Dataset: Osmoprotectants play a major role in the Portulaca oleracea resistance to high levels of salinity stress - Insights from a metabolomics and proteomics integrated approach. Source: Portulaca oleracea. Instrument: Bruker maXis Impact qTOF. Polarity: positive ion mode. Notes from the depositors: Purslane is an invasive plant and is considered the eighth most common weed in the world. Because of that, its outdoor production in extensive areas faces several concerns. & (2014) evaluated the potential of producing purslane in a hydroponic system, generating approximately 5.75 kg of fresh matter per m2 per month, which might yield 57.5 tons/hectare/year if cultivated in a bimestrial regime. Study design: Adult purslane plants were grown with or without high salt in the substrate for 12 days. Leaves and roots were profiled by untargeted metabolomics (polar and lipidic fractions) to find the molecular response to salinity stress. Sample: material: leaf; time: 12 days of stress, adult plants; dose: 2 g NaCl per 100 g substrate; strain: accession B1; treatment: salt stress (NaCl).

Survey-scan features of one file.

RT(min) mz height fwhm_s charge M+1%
16.11 394.4 2.5e3 13 - -
16.11 142.0 1.3e3 4 - -
16.11 754.5 1.5e3 2 - -
16.12 488.4 2.5e3 12 - -
16.12 147.0 1.6e3 4 - -
16.13 441.4 1.5e3 3 - -
16.13 523.6 1.6e3 5 - -
16.14 256.3 2.9e3 22 - -
16.14 594.9 1.4e3 5 - -
16.14 393.3 2.1e3 6 - -
16.14 568.5 1.9e3 4 - -
16.14 540.4 1.9e3 10 - -
16.14 635.4 1.6e3 5 - -
16.15 250.2 2.2e3 64 - -
16.15 494.6 1.5e3 9 - -
16.15 394.4 2.6e3 8 - -
16.16 501.4 1.4e3 4 - -
16.16 150.1 2.0e3 17 - -
16.18 469.3 2.1e3 9 - -
16.18 551.6 1.5e3 10 - -
16.19 725.0 2.5e3 37 - -
16.19 385.3 2.3e3 6 - -
16.19 371.3 2.2e3 6 - -
16.19 501.4 1.6e3 9 - -
16.20 529.4 1.4e3 4 - -
16.21 693.5 2.3e3 52 - -
16.21 457.3 1.6e3 9 - -
16.21 375.3 1.6e3 5 - -
16.21 663.5 1.3e3 2 - -
16.22 194.1 1.7e3 3 - -
16.22 485.4 1.5e3 8 - -
16.23 441.4 2.1e3 5 - -
16.23 339.3 1.4e3 4 - -
16.23 697.0 1.5e3 6 - -
16.23 109.5 1.4e3 5 - -
16.24 98.0 1.7e3 5 - -
16.24 385.3 2.0e3 7 - -
16.24 452.4 1.5e3 2 - -
16.24 162.0 1.4e3 4 - -
16.25 375.3 2.0e3 2 - -
16.25 98.5 1.8e3 7 - -
16.25 754.5 1.2e3 2 - -
16.27 441.3 1.4e3 6 - -
16.28 408.3 1.6e3 3 - -
16.28 385.3 1.6e3 2 - -
16.28 363.3 1.4e3 5 - -
16.28 571.5 1.3e3 5 - -
16.29 283.2 2.1e3 2 - -
16.29 503.3 1.7e3 6 - -
16.29 150.1 1.6e3 5 - -
16.30 547.4 1.7e3 5 - -
16.30 457.3 1.6e3 11 - -
16.30 754.5 1.6e3 9 - -
16.31 415.3 1.7e3 4 - -
16.31 459.3 1.4e3 4 - -
16.31 347.3 1.6e3 2 - -
16.32 289.1 1.5e3 2 - -
16.33 371.3 2.2e3 9 - -
16.34 393.3 2.8e3 3 - -
16.34 751.5 1.5e3 3 - -
16.35 696.0 2.9e3 48 - -
16.35 385.2 1.8e3 6 - -
16.35 98.5 1.5e3 9 - -
16.36 100.1 1.6e3 2 - -
16.36 144.0 2.0e3 47 - -
16.38 304.3 2.0e3 4 - -
16.38 325.3 1.1e3 3 - -
16.38 414.3 2.0e3 8 - -
16.38 81.0 1.7e3 6 - -
16.38 266.3 1.6e3 3 - -
16.39 393.3 2.4e3 4 - -
16.39 385.3 2.0e3 8 - -
16.39 142.0 1.1e3 3 - -
16.40 98.0 1.8e3 7 - -
16.41 106.0 1.5e3 3 - -
16.41 698.5 1.5e3 4 - -
16.41 279.2 2.1e3 6 - -
16.43 728.6 1.3e3 4 - -
16.44 353.3 2.4e3 13 - -
16.45 150.1 1.4e3 4 - -
16.45 494.6 1.4e3 13 - -
16.46 696.5 2.6e3 49 - -
16.46 751.5 1.8e3 9 - -
16.46 383.3 1.3e3 2 - -
16.46 398.3 2.9e3 20 - -
16.46 429.2 2.3e3 13 - -
16.46 391.3 2.0e3 8 - -
16.46 289.1 1.1e3 3 - -
16.47 723.0 1.6e3 13 - -
16.47 160.0 1.9e3 16 - -
16.49 375.3 2.4e3 18 - -
16.50 147.1 1.5e3 3 - -
16.50 395.3 1.4e3 3 - -
16.51 694.0 1.9e3 25 - -
16.53 429.3 1.6e3 12 - -
16.54 245.1 1.5e3 2 - -
16.54 106.0 1.5e3 4 - -
16.54 596.5 1.5e3 2 - -
16.54 385.3 1.5e3 5 - -
16.54 91.0 1.5e3 4 - -
